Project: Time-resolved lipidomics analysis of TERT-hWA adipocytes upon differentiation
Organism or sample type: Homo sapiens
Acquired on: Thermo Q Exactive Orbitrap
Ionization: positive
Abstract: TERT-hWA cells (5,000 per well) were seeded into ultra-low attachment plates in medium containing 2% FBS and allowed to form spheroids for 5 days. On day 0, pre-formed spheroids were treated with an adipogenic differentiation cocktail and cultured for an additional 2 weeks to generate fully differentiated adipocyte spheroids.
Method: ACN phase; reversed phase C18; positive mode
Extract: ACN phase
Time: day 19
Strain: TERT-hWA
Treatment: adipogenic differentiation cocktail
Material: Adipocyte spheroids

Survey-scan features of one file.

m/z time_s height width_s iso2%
428.8390 456 4.5e4 390 -
400.9037 456 3.8e4 155 -
283.1907 456 3.4e4 35 -
352.1032 456 3.4e4 131 -
546.8322 458 1.2e5 356 -
682.8071 458 7.9e4 284 -
472.4381 458 6.8e4 29 -
886.7690 458 3.8e4 80 -
719.8549 458 3.8e4 169 -
282.8352 458 3.0e4 43 -
492.8855 458 2.9e4 21 -
698.7926 461 5.5e4 367 -
427.3803 461 3.5e4 19 -
421.8894 461 3.1e4 91 -
276.1810 461 2.9e4 48 -
834.7671 464 3.5e4 40 -
288.9557 464 3.3e4 107 -
546.3439 464 3.2e4 35 -
280.2486 464 2.9e4 29 -
604.7916 464 2.9e4 16 -
325.1996 464 2.7e4 13 -
548.4684 466 1.4e5 43 -
534.4529 466 9.4e4 45 -
778.5396 466 9.1e4 21 -
307.1904 466 5.8e4 43 -
521.4408 466 4.4e4 35 -
964.7861 466 3.6e4 91 -
385.1540 466 3.5e4 96 -
974.8148 466 3.0e4 51 -
476.9061 466 3.0e4 104 -
453.8613 466 2.9e4 27 -
426.3668 469 1.1e5 48 -
583.8801 469 7.0e4 257 -
468.8909 469 3.8e4 147 -
309.1679 469 2.8e4 50 -
728.5237 472 7.0e4 27 -
764.5448 472 5.1e4 16 -
777.8135 472 3.3e4 43 -
313.2358 472 3.2e4 61 -
499.3193 474 1.5e5 32 -
463.3195 474 8.2e4 50 -
575.5045 477 1.1e5 13 -
857.5169 477 9.3e4 11 -
879.4990 477 5.4e4 11 -
463.3695 477 3.3e4 13 -
702.5378 477 3.2e4 32 -
326.2543 477 3.0e4 85 -
330.1704 477 3.0e4 13 -
853.4830 480 1.5e5 11 -
448.4369 480 4.5e4 27 -
259.2057 480 2.9e4 16 -
316.1759 480 2.9e4 24 -
618.4508 482 7.7e4 11 -
344.2072 482 3.1e4 45 -
902.5769 485 9.1e4 13 -
662.5131 485 3.6e4 19 -
308.2074 485 3.0e4 19 -
330.3007 488 2.9e4 27 -
309.1313 490 3.0e4 32 -
804.5547 493 1.5e5 24 -
756.4800 493 1.5e5 16 -
537.3565 493 1.1e5 19 -
778.4618 493 8.7e4 13 -
760.5142 493 6.6e4 38 -
381.1891 493 3.4e4 45 -
257.1367 493 3.1e4 75 -
495.8345 493 3.0e4 24 -
325.1997 493 2.9e4 13 -
784.5140 496 5.0e4 13 -
497.3614 496 4.9e4 40 -
330.2642 496 3.1e4 80 -
322.2955 496 2.9e4 48 -
688.7633 496 2.7e4 19 -
393.3397 498 6.3e4 27 -
475.3792 498 5.4e4 32 -
834.7667 498 3.1e4 24 -
283.1525 501 4.7e4 238 -
371.1017 501 4.0e4 13 -
348.2024 501 2.9e4 19 -
654.2481 504 1.8e5 16 35
483.2917 504 3.9e4 11 -
546.3438 504 3.6e4 88 -
399.2505 504 3.3e4 61 -
427.8473 504 3.1e4 40 -
844.7950 506 3.0e4 21 -
604.7906 506 2.9e4 37 -
460.3066 506 2.8e4 27 -
462.1474 509 5.6e4 171 -
317.1362 509 2.7e4 35 -
576.4665 512 1.3e5 13 -
803.5431 512 4.5e4 83 -
295.1520 512 4.0e4 230 -
252.1814 512 3.0e4 24 -
328.2485 512 3.0e4 70 -
820.7795 512 2.7e4 29 -
724.5080 514 1.1e5 19 -
754.5307 514 1.1e5 35 -
679.4502 514 6.9e4 16 -
888.4967 514 6.2e4 19 -
499.9053 514 5.0e4 319 -
956.4829 514 3.5e4 14 -
259.2056 514 2.9e4 35 -
381.3416 514 2.6e4 40 -
283.1905 517 3.4e4 56 -
257.0999 517 3.2e4 80 -
330.3005 517 3.0e4 35 -
316.1757 517 2.9e4 35 -
806.5704 520 1.1e5 38 -
420.2602 520 4.2e4 107 -
404.4103 520 4.2e4 22 -
294.1917 520 3.6e4 38 -
326.2542 520 3.6e4 43 -
794.4923 523 9.9e4 22 -
874.5579 523 7.6e4 24 -
800.4434 523 6.4e4 11 -
253.2162 523 3.8e4 56 -
557.4460 523 3.7e4 126 -
560.4238 523 3.5e4 24 -
325.1997 523 3.1e4 80 -
308.2072 523 3.1e4 13 -
723.5427 523 3.1e4 16 -
319.2846 523 3.0e4 24 -
340.2121 523 2.8e4 51 -
854.5133 525 1.6e5 13 -
732.4568 525 1.3e5 13 -
787.6198 525 1.2e5 11 -
738.5072 525 1.2e5 11 -
922.5010 525 1.1e5 11 -
569.5419 525 8.0e4 11 -
633.5073 525 7.6e4 11 -
777.5388 525 6.6e4 16 -
768.4953 525 5.0e4 19 -
348.2386 525 3.9e4 222 -
392.2656 525 3.6e4 72 -
778.5382 528 5.7e4 24 -
252.1890 528 4.9e4 409 -
406.2444 528 3.9e4 287 -
253.1426 528 3.5e4 182 -
404.2650 528 3.5e4 236 -
338.3421 528 3.2e4 51 -
330.1913 528 3.1e4 21 -
339.1420 531 4.1e4 177 -
348.2023 531 3.1e4 21 -
358.3320 531 2.7e4 19 -
878.5769 533 8.4e4 11 -
281.1364 533 2.6e4 24 -
792.5767 536 1.1e5 19 -
369.1892 536 4.0e4 190 -
526.5324 536 3.2e4 11 -
279.1803 536 2.7e4 27 -
481.4737 539 5.6e4 16 -
777.8133 539 3.7e4 48 -
309.1314 539 3.4e4 48 -
281.1653 539 3.4e4 78 -
308.2074 539 3.0e4 30 -
341.1576 541 5.7e4 303 -
582.8633 541 3.6e4 40 -
541.4512 541 3.4e4 118 -
271.2271 541 3.3e4 19 -
344.2072 541 3.1e4 32 -
343.1734 541 3.1e4 54 -
495.8344 541 2.9e4 16 -
499.2897 544 5.4e4 13 -
603.5355 544 4.7e4 11 -
360.2384 544 4.1e4 247 -
385.1843 544 3.8e4 150 -
283.1757 544 3.2e4 19 -
606.7880 544 2.6e4 30 -
880.5923 547 1.7e5 13 -
949.5014 547 8.9e4 11 -
715.5117 547 3.9e4 32 -
428.8390 547 3.2e4 38 -
319.2243 547 2.8e4 19 -
285.1312 549 5.0e4 246 -
924.2714 552 1.8e5 11 82
327.1420 552 5.3e4 233 -
377.3270 552 3.3e4 32 -
280.8381 552 3.3e4 27 -
273.1390 552 3.1e4 37 -
309.1678 552 3.0e4 30 -
904.5921 555 1.2e5 13 -
745.5583 555 6.1e4 32 -
380.2801 557 4.4e4 252 -
629.3727 557 3.6e4 11 -
766.7791 557 3.6e4 51 -
414.3130 557 3.1e4 27 -
844.7945 557 2.7e4 13 -
515.8926 560 8.8e4 297 -
313.2359 560 3.6e4 40 -
400.9036 560 3.5e4 46 -
470.8127 560 3.4e4 46 -
400.8281 560 3.4e4 51 -
702.8646 563 1.7e5 297 -
646.4820 563 1.1e5 19 -
626.8456 563 8.0e4 284 -
766.5616 563 6.3e4 13 -
896.7986 563 6.1e4 236 -
788.5454 563 5.0e4 13 -
533.4184 563 4.8e4 11 -
267.1587 563 4.4e4 343 -
327.1784 563 3.7e4 160 -
352.1032 563 3.5e4 51 -
276.8788 563 3.0e4 48 -
399.2503 563 3.0e4 35 -
316.1758 563 2.9e4 27 -
554.4792 565 1.3e5 13 -
672.4971 565 8.7e4 29 -
688.5250 565 5.6e4 62 -
391.1079 565 4.2e4 209 -
719.5716 565 3.9e4 11 -
325.1627 565 3.7e4 158 -
484.8012 565 3.0e4 32 -
257.1367 565 3.0e4 46 -
392.2657 565 2.8e4 29 -
832.5865 568 1.4e5 21 -
784.5114 568 1.3e5 19 -
760.2020 568 1.1e5 13 -
572.4893 568 1.1e5 16 -
565.3879 568 7.3e4 16 -
268.1548 568 5.0e4 287 -
431.2386 568 3.2e4 37 -
385.8735 568 3.1e4 24 -
367.1736 568 3.0e4 40 -
281.1366 568 2.7e4 24 -
383.2221 571 1.8e5 11 -
592.4583 571 1.8e5 11 -
757.4451 571 1.3e5 11 -
585.3565 571 8.1e4 11 -
806.4933 571 6.7e4 19 -
714.5438 571 6.2e4 32 -
906.8275 571 5.0e4 238 -
666.6047 571 4.7e4 13 -
399.1785 571 4.1e4 241 -
886.7701 571 3.9e4 43 -
416.8132 571 3.7e4 54 -
752.7917 571 3.7e4 51 -
536.8792 571 2.9e4 24 -
828.8108 573 7.9e4 244 -
728.2667 573 7.2e4 11 -
640.5881 573 5.4e4 27 -
716.5581 573 5.3e4 32 -
348.9906 573 4.6e4 233 -
812.5451 573 3.9e4 11 -
719.8551 573 3.9e4 51 -
408.9189 573 3.6e4 252 -
468.8910 573 3.4e4 56 -
402.8251 573 3.4e4 46 -
265.1801 573 3.3e4 107 -
348.8257 573 3.0e4 51 -
838.8395 576 7.8e4 62 -
271.1156 576 6.2e4 281 -
690.5431 576 5.8e4 24 -
694.8333 576 5.5e4 281 -
673.5014 576 4.5e4 19 -
964.7863 576 4.2e4 48 -
340.9307 576 3.4e4 179 -
310.9133 576 3.4e4 64 -
311.1845 576 3.3e4 40 -
344.2072 576 3.1e4 13 -
692.8358 579 1.7e5 292 -
311.1470 579 6.2e4 292 -
329.1576 579 5.6e4 249 -
709.8261 579 4.1e4 51 -
427.8473 579 3.5e4 11 -
317.1362 579 3.0e4 51 -
447.9048 581 1.3e5 303 -
261.1103 581 6.1e4 265 -
323.1470 581 4.2e4 160 -
251.1642 581 4.0e4 273 -
714.5071 589 1.2e5 16 -
818.5872 589 5.9e4 11 -
748.5297 589 5.1e4 11 -
557.4465 589 4.3e4 19 -
793.5444 592 1.5e5 21 -
722.5109 592 1.5e5 13 -
896.6048 592 1.3e5 13 -
776.6052 592 1.1e5 16 -
874.4868 592 9.6e4 24 -
964.5890 592 8.7e4 19 -
729.5580 592 7.6e4 13 -
831.5713 592 7.0e4 30 -
723.6864 592 5.8e4 13 -
376.2334 592 5.6e4 271 -
352.2335 592 5.5e4 289 -
252.9975 592 4.9e4 72 -
856.5174 592 4.6e4 13 -
258.1704 592 4.4e4 305 -
1120.3085 595 1.6e5 16 -
852.5021 595 1.4e5 11 -
834.6010 595 1.3e5 27 -
823.0248 595 1.2e5 16 -
746.5924 595 1.2e5 16 -
838.4947 595 1.2e5 24 -
728.6995 595 7.7e4 16 -
359.2543 595 6.6e4 484 -
310.2230 595 5.0e4 241 -
399.2505 595 4.1e4 16 -
732.4476 597 1.8e5 22 -
1026.4841 597 1.6e5 16 -
880.4817 597 1.4e5 27 -
453.3261 597 1.3e5 1901 -
779.5447 597 9.2e4 16 -
948.4676 597 8.8e4 30 -
857.0177 597 8.8e4 13 -
1094.4720 597 7.4e4 32 -
742.0290 597 7.2e4 22 -
896.4620 597 6.7e4 19 -
796.5232 597 6.3e4 27 -
1084.4430 597 5.4e4 24 -
302.2328 597 4.5e4 89 -
707.5102 597 4.4e4 13 -
729.0536 597 4.2e4 13 -
828.4721 600 1.0e5 14 -
393.2886 600 1.0e5 81 -
517.4262 600 6.4e4 35 -
664.4924 600 6.0e4 19 -
1016.4546 600 4.9e4 24 -
300.1810 600 4.5e4 402 -
252.1804 600 3.3e4 22 -
760.4845 603 1.8e5 14 -
729.5925 603 1.3e5 22 -
805.5523 603 1.3e5 22 -
830.5653 603 1.2e5 24 -
549.4880 603 1.2e5 14 -
778.4971 603 1.1e5 11 -
660.4986 603 9.9e4 19 -
792.5508 603 7.3e4 16 -
391.1075 603 5.0e4 22 -
452.3371 603 4.8e4 41 -
753.5262 603 3.8e4 19 -
745.0062 605 1.7e5 16 -
734.0123 605 1.4e5 11 -
938.4322 605 1.3e5 14 -
784.4851 605 1.2e5 14 -
1006.4190 605 1.0e5 14 -
792.4268 605 8.4e4 14 -
860.4165 605 6.6e4 14 -
299.2584 605 4.0e4 252 -
408.3106 605 3.9e4 24 -
906.6056 608 1.3e5 11 -
722.5570 608 1.2e5 11 -
295.1155 608 5.0e4 97 -
251.1270 608 4.9e4 38 -
319.2249 608 3.8e4 11 -
342.3002 608 3.5e4 24 -
998.2894 611 1.7e5 11 68
700.5719 611 1.2e5 11 -
446.8883 611 4.8e4 27 -
369.8880 614 5.6e4 14 -
350.2173 614 5.3e4 35 -
306.1915 614 4.6e4 311 -
420.2594 614 4.5e4 14 -
322.2952 614 3.9e4 49 -
392.3733 614 3.4e4 27 -
494.8297 616 5.1e4 11 -
450.3580 616 4.8e4 30 -
380.2797 616 4.8e4 16 -
268.1546 616 4.7e4 16 -
499.9053 616 4.6e4 27 -
385.2352 616 4.6e4 35 -
640.8326 616 4.0e4 27 -
562.8174 616 3.9e4 16 -
369.1888 616 3.8e4 16 -
682.8053 619 6.1e4 16 -
548.8291 619 5.3e4 27 -
828.8112 619 5.1e4 27 -
373.1394 619 5.0e4 30 -
505.8633 619 4.9e4 27 -
286.9074 619 4.6e4 19 -
327.1416 619 4.6e4 22 -
325.1624 619 4.6e4 24 -
283.1526 619 4.5e4 14 -
573.8494 619 4.5e4 30 -
360.2378 619 3.7e4 19 -
557.4457 619 3.5e4 14 -
323.1465 622 3.9e4 27 -
531.4411 625 9.0e4 35 -
268.1755 625 5.2e4 41 -
316.1755 625 4.0e4 27 -
415.1862 625 3.9e4 22 -
754.0728 627 1.7e5 16 -
698.5141 627 1.0e5 19 -
734.2173 627 7.1e4 13 -
278.1315 627 5.3e4 35 -
271.2270 627 4.9e4 19 -
414.3132 627 4.7e4 35 -
753.7251 630 1.5e5 24 -
969.5303 630 1.2e5 19 -
877.5761 630 1.2e5 13 -
901.5433 630 1.1e5 24 -
1037.5212 630 9.6e4 16 -
912.0693 630 8.7e4 11 -
727.5702 630 6.8e4 16 -
562.5423 630 5.5e4 11 -
518.4577 630 4.7e4 11 -
379.2520 630 4.4e4 49 -
253.1424 630 4.1e4 27 -
860.5700 633 1.9e5 22 -
736.6069 633 1.7e5 16 -
1047.5484 633 1.6e5 24 -
